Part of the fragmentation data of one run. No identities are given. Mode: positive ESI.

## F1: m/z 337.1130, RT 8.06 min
m/z|rel_int
131.108|83
212.200|100
223.063|87
239.269|87

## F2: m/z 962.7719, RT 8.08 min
m/z|rel_int
125.031|34
173.153|100
174.151|33
175.139|47
222.120|38
227.204|36
228.206|47
231.200|31
233.171|41
254.243|33
255.227|34
289.236|50
290.237|38
465.341|22
815.604|38
883.568|26
893.118|43
945.702|62
959.693|29

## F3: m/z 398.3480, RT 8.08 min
m/z|rel_int
119.081|83
260.097|87
321.321|83
380.374|96
380.419|91
395.353|65
395.384|100
396.318|83

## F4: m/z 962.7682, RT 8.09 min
m/z|rel_int
115.114|57
173.154|100
174.154|66
198.098|77
227.201|54
231.196|46
232.203|60
248.152|57
261.230|54
289.232|83
349.267|54
403.043|66
405.328|63
447.321|60
455.247|71
476.327|54
499.358|60
502.347|54
522.396|63
527.375|40
529.275|43
537.365|43
542.421|51
624.440|57
876.589|60
945.688|43
946.695|43
958.970|69
959.668|69

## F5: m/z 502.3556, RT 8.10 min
m/z|rel_int
100.116|5
115.076|5
141.110|7
147.120|5
150.064|5
195.124|13
196.130|5
209.112|5
211.240|5
217.143|5
227.126|3
229.921|5
343.323|4
384.361|5
405.357|100
406.362|11
417.207|5
422.383|7
423.382|3
437.337|3
449.362|5
459.322|25
460.320|18
461.334|7
465.361|14
466.345|3
477.339|7
483.367|7
489.412|7
499.378|10
500.382|5
502.362|9

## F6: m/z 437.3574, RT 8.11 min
m/z|rel_int
105.069|54
107.087|62
109.026|56
115.956|51
121.064|54
121.099|59
122.105|59
131.108|59
133.098|87
145.099|51
155.994|59
163.072|56
173.130|100
177.166|51
181.104|51
185.132|51
190.099|72
197.131|51
199.109|59
203.144|54
207.142|54
211.246|51
217.164|54
232.115|59
251.061|51
251.136|56
259.088|54
267.212|51
277.252|56
281.186|59
299.201|51
354.952|51
367.204|62
419.378|67
421.384|69
435.201|72

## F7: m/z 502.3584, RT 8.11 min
m/z|rel_int
101.062|5
124.991|5
133.091|6
143.108|4
171.111|4
191.106|3
194.128|4
195.122|12
196.118|5
201.095|5
209.116|9
227.129|12
275.085|5
295.301|4
313.243|5
337.266|5
361.341|4
402.261|5
405.037|5
405.359|100
406.361|36
407.301|5
407.360|16
422.390|11
423.393|6
459.326|20
460.324|14
465.356|5
466.363|5
481.365|6
483.368|8
484.376|6
489.298|5
489.409|5
499.368|14

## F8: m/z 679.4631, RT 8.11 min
m/z|rel_int
111.080|46
125.096|32
133.084|36
149.004|36
181.192|30
200.151|32
202.997|30
211.156|41
213.108|100
227.123|33
229.108|32
229.135|35
239.097|30
275.999|35
277.176|30
285.144|32
316.860|30
337.104|54
345.155|36
351.194|33
365.132|73
366.140|29
369.130|33
377.250|38
384.201|33
385.205|32
402.222|56
418.239|30
443.372|32
453.396|32
523.342|30
640.445|30
641.461|32
656.296|48
664.470|41
677.428|57

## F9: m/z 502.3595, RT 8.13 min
m/z|rel_int
105.070|3
133.087|8
135.115|3
157.121|3
175.018|3
195.124|12
196.122|4
209.117|7
209.161|3
219.129|4
227.129|5
295.691|3
309.097|3
321.189|3
321.317|3
360.895|3
405.295|3
405.358|100
406.360|23
407.368|6
422.384|10
423.389|6
425.393|3
459.320|6
460.323|3
464.368|3
465.443|3
467.366|4
472.495|4
483.370|3
489.416|5
492.840|3
499.359|8
499.518|3
500.365|9
500.425|3

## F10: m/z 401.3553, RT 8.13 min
m/z|rel_int
95.085|83
105.070|32
117.068|43
119.090|45
133.102|40
149.099|38
161.108|47
168.092|43
185.137|40
207.214|38
207.987|55
225.165|36
271.200|42
281.036|36
291.263|81
367.334|42
383.335|100
384.328|34
399.181|40
399.242|58
399.300|64
399.330|26

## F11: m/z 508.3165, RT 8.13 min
m/z|rel_int
118.068|5
133.086|12
145.099|5
149.092|5
172.991|5
195.123|5
239.149|9
264.870|6
331.263|4
336.230|5
341.331|5
344.793|5
377.265|5
407.361|6
425.385|5
427.212|5
427.339|100
428.342|28
429.357|6
457.227|5
465.379|5
467.380|5
471.493|6
489.415|23
490.420|7
505.345|12
506.350|10

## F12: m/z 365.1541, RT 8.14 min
m/z|rel_int
105.035|63
217.190|63
243.100|100
244.097|70
271.234|67
361.808|53

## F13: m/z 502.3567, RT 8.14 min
m/z|rel_int
111.044|4
133.088|3
134.089|6
149.094|3
151.106|3
177.112|7
187.068|4
187.136|5
193.126|3
195.122|11
196.119|4
211.136|4
215.124|3
281.113|4
285.234|4
286.805|3
309.276|4
317.296|4
381.047|4
400.262|3
405.357|100
406.158|4
406.360|19
407.368|8
422.387|15
423.397|5
427.331|3
459.112|3
465.358|6
466.364|5
467.375|3
469.865|3
483.217|3
499.356|6
500.355|5
500.501|3

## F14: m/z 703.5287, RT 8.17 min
m/z|rel_int
117.091|54
133.084|100
166.090|74
177.113|83
180.188|74
189.119|60
249.162|60
287.037|57
311.292|51
365.134|43
383.217|63
397.216|94
401.221|54
415.229|57
419.265|60
479.361|54
488.937|63
491.318|54
507.280|54
509.405|57
561.402|60
561.439|63
593.495|54
601.494|57
651.405|66
666.459|49
682.506|60
694.996|77
700.003|63
700.393|57
700.460|40
700.510|77
701.449|71
701.529|86
701.719|57
701.962|69

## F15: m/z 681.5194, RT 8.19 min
m/z|rel_int
97.102|31
118.066|36
124.081|27
133.088|47
135.115|26
137.101|34
154.127|29
177.113|29
179.106|27
184.894|37
210.114|29
213.106|49
227.126|31
233.192|29
248.168|29
270.177|31
292.081|29
319.218|30
333.187|34
337.106|100
365.138|77
366.137|51
367.212|31
378.224|45
379.125|30
451.370|31
495.380|31
613.652|36
631.436|29
646.978|27
652.421|34
665.457|33
672.964|27
678.486|34
679.431|41
679.649|27

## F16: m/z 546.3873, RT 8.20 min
m/z|rel_int
133.089|9
167.103|5
177.110|5
183.103|7
199.143|5
238.956|6
239.153|6
259.879|6
282.281|5
302.212|6
345.276|5
353.314|5
371.334|6
389.327|5
403.318|5
407.343|5
421.821|5
449.383|100
450.391|34
451.399|8
466.413|30
467.416|17
471.356|3
512.357|5
528.389|6

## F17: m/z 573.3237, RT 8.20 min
m/z|rel_int
112.090|27
125.933|28
141.113|28
142.940|100
191.015|27
211.954|34
221.081|26
240.085|32
261.056|26
261.117|26
264.178|26
269.188|26
278.223|28
283.116|30
295.233|28
342.916|34
361.254|27
405.289|26
426.325|28
453.344|26
454.328|27
454.360|55
469.354|45
493.326|26
494.438|66
496.440|28
510.986|26
518.994|28
528.001|26
528.165|28
528.503|28
528.978|35
539.508|31
562.245|34
570.445|27
571.422|28

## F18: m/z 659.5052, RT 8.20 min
m/z|rel_int
102.067|71
117.093|46
123.115|54
124.079|63
127.150|100
133.085|46
144.078|46
159.116|54
167.109|54
177.109|73
245.229|54
271.093|56
309.278|54
313.275|54
317.218|51
348.216|54
365.271|54
367.703|66
369.230|46
383.197|54
403.223|49
414.730|46
421.360|49
423.210|51
441.331|51
467.364|56
485.397|51
544.325|49
571.499|51
573.300|56
589.882|54
611.325|46
641.532|66
650.966|88
651.961|71
657.475|83

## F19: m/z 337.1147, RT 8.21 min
m/z|rel_int
181.120|58
240.242|72
335.219|100

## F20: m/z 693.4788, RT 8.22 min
m/z|rel_int
97.104|6
99.043|4
106.073|4
116.080|8
121.105|4
133.087|4
142.094|4
144.106|5
146.113|4
151.077|5
151.114|7
209.077|11
211.091|7
215.165|4
225.120|4
227.129|6
233.174|4
341.320|5
358.283|5
363.245|4
399.232|5
417.222|4
430.786|4
471.364|48
472.368|12
473.368|6
483.369|4
512.394|10
513.394|6
514.407|4
551.326|7
564.383|5
594.483|4
643.462|4
685.987|4
691.440|100

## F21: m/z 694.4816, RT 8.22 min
m/z|rel_int
95.089|7
117.089|15
123.084|7
139.150|6
142.094|6
153.095|7
177.002|7
188.100|6
189.115|6
209.077|6
211.094|9
244.069|7
271.172|7
273.695|7
327.174|6
329.241|7
335.170|6
337.120|6
378.239|7
379.244|6
407.137|6
425.348|8
471.370|35
472.371|19
512.398|6
514.398|6
535.400|6
551.317|7
552.328|9
613.874|6
622.351|10
623.383|6
691.095|6
691.440|100
691.957|6
692.448|42

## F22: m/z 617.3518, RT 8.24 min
m/z|rel_int
97.100|19
117.091|22
133.085|60
142.938|65
154.172|22
166.087|22
177.115|38
183.207|23
196.080|20
199.174|23
209.121|20
221.136|21
235.093|22
239.106|20
243.153|34
254.138|22
265.178|30
287.169|22
318.206|21
427.775|21
471.372|27
472.793|20
483.772|38
494.434|29
497.383|69
538.466|24
556.377|22
583.444|20
606.944|67
607.446|73
607.949|53
609.415|36
609.934|59
610.416|31
610.932|34
615.454|100

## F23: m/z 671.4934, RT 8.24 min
m/z|rel_int
93.070|8
97.102|7
98.103|6
109.100|6
125.096|37
135.078|6
136.085|6
147.076|7
153.096|7
154.093|6
171.100|14
197.192|6
199.132|10
203.173|7
215.120|6
227.128|100
228.126|21
229.126|11
245.139|9
260.835|6
271.263|6
307.248|7
383.294|6
397.221|60
398.221|15
399.234|14
415.232|86
416.237|31
417.233|9
431.207|6
483.368|58
484.372|30
485.357|12
621.885|7
653.465|84
654.465|27

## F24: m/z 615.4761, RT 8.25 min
m/z|rel_int
102.063|55
113.060|49
131.074|43
133.087|40
144.080|38
163.113|38
177.109|40
199.134|60
219.173|40
221.141|42
243.169|40
252.199|47
289.163|38
309.192|43
313.266|64
317.708|40
337.098|51
347.697|40
348.724|43
358.181|43
409.358|38
418.992|40
465.258|38
497.379|51
537.380|60
538.466|96
581.486|38
601.347|42
601.473|47
606.942|96
607.441|100
607.951|47
609.429|43
613.347|66
613.402|64
613.449|47

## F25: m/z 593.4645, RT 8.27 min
m/z|rel_int
117.087|3
131.071|3
133.087|4
151.096|3
177.118|8
209.075|4
212.131|4
227.201|3
243.157|4
263.161|3
299.295|3
331.171|5
333.784|3
341.228|4
355.068|3
394.353|3
397.387|4
401.356|4
421.239|4
493.410|5
510.438|20
511.442|9
512.440|6
515.389|100
516.395|13
517.408|4
538.376|3
568.262|3
575.799|3
584.928|13
585.431|6
585.920|4
586.184|3
587.405|5
590.386|4
591.418|7

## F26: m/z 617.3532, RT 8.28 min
m/z|rel_int
105.066|43
135.120|45
142.940|71
143.937|45
175.084|41
187.817|43
189.124|53
195.058|57
221.072|43
221.136|53
233.082|43
235.014|43
239.089|82
240.085|39
245.017|39
285.174|39
425.333|55
426.132|47
427.919|41
447.324|53
497.385|71
498.382|59
538.465|78
539.470|100
540.472|45
555.270|39
563.901|45
568.893|41
572.401|41
572.918|41
573.416|39
576.386|43
593.363|41
598.421|43
614.420|73
615.411|51

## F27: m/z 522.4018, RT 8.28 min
m/z|rel_int
115.111|75
173.154|58
174.162|26
174.837|23
186.883|22
191.158|22
193.126|26
231.198|34
232.198|23
233.178|24
269.716|34
272.199|40
272.695|23
289.237|28
301.238|25
313.201|31
327.764|22
328.257|27
328.758|25
330.734|24
359.262|26
424.815|27
510.892|95
511.396|100
511.900|31
513.371|67
513.872|56
514.374|38
519.406|83
519.907|55
520.422|51

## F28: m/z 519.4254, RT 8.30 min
m/z|rel_int
115.076|14
115.110|8
173.153|24
175.162|9
177.089|12
185.137|9
214.157|14
231.193|24
233.172|15
269.718|10
291.215|12
299.240|9
321.182|9
322.187|9
328.256|9
359.752|8
364.253|9
387.290|8
460.361|9
476.267|9
479.374|8
481.372|9
481.422|8
482.374|10
496.377|10
500.243|10
510.891|100
511.393|46
511.897|30
513.371|17
513.868|13
514.150|9
515.061|8
516.397|17
517.367|11

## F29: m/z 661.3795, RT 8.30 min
m/z|rel_int
121.064|8
123.120|8
142.941|11
148.944|8
167.175|9
170.088|8
171.103|9
193.024|9
195.063|8
206.205|9
209.069|8
221.077|12
227.197|11
230.129|8
237.074|8
239.085|36
240.087|8
309.153|12
314.271|8
385.226|11
395.360|8
405.304|9
451.118|8
453.362|9
455.374|18
495.350|10
498.386|13
515.419|9
541.407|100
542.412|20
557.411|8
581.386|23
617.959|9
628.498|8
641.452|12
659.411|10

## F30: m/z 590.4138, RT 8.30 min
m/z|rel_int
133.088|7
152.002|7
187.114|7
192.952|8
200.999|8
221.137|13
227.198|7
239.152|6
279.179|7
283.171|23
287.185|7
299.284|10
333.795|6
341.350|8
343.318|9
411.356|6
449.326|5
450.273|7
458.788|6
493.414|52
494.417|20
495.415|9
508.361|6
510.438|100
511.437|46
512.456|10
513.449|8
515.392|19
545.295|7
584.937|5
587.425|4
588.433|9

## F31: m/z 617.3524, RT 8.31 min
m/z|rel_int
125.933|17
133.084|19
142.937|52
143.935|21
151.035|25
179.002|18
183.146|23
195.063|19
211.243|18
239.086|28
251.155|19
265.104|28
287.232|19
295.212|18
323.169|22
343.321|18
365.130|36
367.227|18
413.269|18
439.359|34
454.347|21
459.308|22
461.338|23
463.313|19
475.187|19
497.384|100
513.380|28
515.341|23
537.434|22
538.464|67
565.413|23
572.423|39
572.941|20
600.402|18
614.580|27
615.441|28

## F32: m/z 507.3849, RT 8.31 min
m/z|rel_int
101.100|61
107.046|82
117.090|64
137.091|61
173.150|100
174.162|67
175.137|64
188.103|67
195.098|58
200.137|67
225.126|64
227.195|64
231.193|42
233.182|58
251.180|58
299.294|58
343.318|48
407.292|42
427.338|73
434.653|61
439.354|58
463.359|45
465.368|70
468.352|42
468.796|48
481.352|39
485.813|97
493.401|48
494.404|58
504.384|42
505.348|52

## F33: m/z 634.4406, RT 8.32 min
m/z|rel_int
169.073|8
180.978|8
207.142|8
211.130|8
233.073|8
265.168|5
279.259|9
284.191|8
291.158|9
293.214|10
323.194|8
335.126|8
375.098|8
428.952|8
440.350|8
441.310|8
443.313|8
525.363|9
537.437|38
538.431|17
539.442|12
554.461|100
555.469|32
556.473|11
559.418|26
585.905|9
618.565|6
631.294|5
631.460|8
631.560|9
632.495|8

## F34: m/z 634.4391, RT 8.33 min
m/z|rel_int
106.943|3
123.113|4
149.094|3
178.112|3
219.137|4
239.023|3
255.271|3
283.180|5
283.256|2
309.192|6
309.220|3
324.877|3
327.207|3
328.211|4
337.106|5
344.324|4
361.326|3
427.361|3
537.436|25
538.439|13
539.454|2
542.300|3
554.463|100
554.653|3
555.466|22
556.469|13
556.884|3
559.417|20
596.938|4
617.529|3
621.434|4
631.447|3
632.404|3

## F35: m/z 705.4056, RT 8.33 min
m/z|rel_int
107.087|15
161.098|14
193.148|13
199.174|12
207.114|12
221.069|13
239.085|32
265.102|17
273.166|14
281.099|13
283.153|14
287.147|25
309.279|13
354.166|12
361.275|13
365.136|31
366.135|24
407.377|13
412.239|12
425.324|13
450.328|15
515.395|12
528.507|12
539.396|16
585.434|100
586.440|52
603.451|18
604.461|14
605.466|18
626.429|14
661.358|13
683.002|16
694.939|13
702.518|15
703.468|16
703.543|22

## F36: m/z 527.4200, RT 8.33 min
m/z|rel_int
111.076|16
124.081|20
125.098|13
128.077|13
133.087|24
141.113|23
141.165|12
151.111|12
157.126|13
192.971|12
286.189|16
286.276|15
321.068|16
341.306|15
392.756|10
393.765|13
493.389|28
511.395|30
513.396|15
518.892|100
519.390|51
519.893|31
521.364|29
521.858|14
524.362|33
524.417|10
524.864|35
524.928|9
525.457|9
525.863|13
525.901|13

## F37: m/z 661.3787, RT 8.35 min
m/z|rel_int
131.005|14
133.091|9
142.939|21
155.086|9
193.039|8
195.063|14
196.066|12
221.077|11
237.073|12
239.088|12
245.140|19
265.101|12
283.111|12
289.143|10
309.125|18
331.178|18
331.214|8
333.298|10
337.109|8
361.266|15
362.245|8
369.231|22
387.236|23
456.387|11
493.347|14
497.396|10
537.370|10
541.409|100
542.411|39
543.418|13
581.401|14
582.487|12
584.489|11
625.465|14
626.467|11
640.561|8

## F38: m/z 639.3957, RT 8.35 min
m/z|rel_int
107.081|4
129.067|4
171.100|4
185.126|4
209.190|5
227.136|3
227.201|4
283.267|3
284.178|4
311.665|4
313.278|4
367.295|4
369.228|3
387.238|6
446.240|4
455.381|3
467.379|9
493.335|4
554.463|6
555.473|3
556.452|4
556.482|3
558.473|4
559.418|100
559.670|4
560.423|40
560.761|4
561.420|13
562.412|4
572.408|4
599.428|6
635.439|4
636.526|3
637.454|4
637.532|5

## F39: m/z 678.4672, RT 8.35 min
m/z|rel_int
97.102|6
133.084|4
177.090|5
251.140|6
269.991|6
277.138|5
283.265|5
284.698|6
309.286|5
316.892|6
337.103|6
338.118|9
341.261|4
365.135|12
366.146|10
429.269|5
442.803|5
465.357|5
537.431|5
581.465|8
582.487|10
598.485|100
599.494|25
600.490|15
601.492|6
603.224|4
603.445|35
633.316|5
659.570|5
676.461|4

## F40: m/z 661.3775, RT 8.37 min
m/z|rel_int
117.094|14
125.065|15
125.091|13
141.127|12
142.940|31
175.092|13
177.044|13
177.161|13
205.002|13
227.130|14
227.207|13
239.086|26
240.086|14
243.112|14
265.099|13
283.033|13
283.274|13
287.152|12
353.736|16
369.222|14
405.298|12
412.002|16
449.327|13
466.362|17
508.432|12
530.865|13
541.404|100
542.412|58
544.131|13
557.400|23
581.389|14
582.415|16
582.490|31
646.882|17
658.486|13
659.462|14

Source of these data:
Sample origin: Homo sapiens
Instrument: maXis
Material: skin swab
Study: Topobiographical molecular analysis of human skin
